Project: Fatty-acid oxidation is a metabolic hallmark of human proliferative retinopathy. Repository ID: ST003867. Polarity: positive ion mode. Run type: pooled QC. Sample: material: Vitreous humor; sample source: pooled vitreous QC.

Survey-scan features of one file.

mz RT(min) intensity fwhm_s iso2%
235.165 9.07 2.6e5 4 -
214.095 9.07 1.0e5 14 -
119.083 9.08 6.0e5 5 -
287.889 9.08 1.3e5 3 -
221.034 9.09 1.0e5 4 -
171.149 9.10 1.6e6 5 -
220.934 9.10 1.8e5 21 -
118.052 9.10 1.7e5 6 -
214.084 9.10 1.3e5 5 -
288.922 9.13 1.7e5 13 -
90.977 9.13 9.9e4 10 -
146.980 9.16 1.2e6 19 -
138.995 9.16 1.0e6 4 3
287.889 9.16 2.2e5 3 -
184.985 9.17 1.0e6 4 -
97.969 9.17 3.0e5 9 -
98.512 9.17 3.0e5 9 -
138.995 9.20 8.0e5 5 -
241.031 9.20 3.3e5 8 11
143.959 9.20 2.8e5 3 -
114.091 9.22 7.2e5 29 -
100.076 9.23 4.2e5 15 -
116.070 9.24 3.0e5 2 -
330.170 9.24 1.1e5 5 -
114.091 9.24 7.9e5 2 -
118.065 9.24 6.7e5 69 -
184.985 9.25 1.0e6 7 -
175.114 9.25 2.8e5 3 -
175.113 9.25 2.5e5 3 -
175.126 9.25 1.5e5 5 -
138.995 9.26 1.3e6 2 -
113.964 9.26 9.1e5 10 -
287.889 9.26 3.8e5 2 -
328.915 9.26 2.4e5 2 -
297.025 9.26 1.8e5 6 -
275.044 9.26 1.3e5 5 -
523.854 9.26 1.0e5 2 -
171.149 9.27 1.7e6 11 -
349.230 9.27 5.5e5 4 -
213.075 9.27 4.9e5 5 -
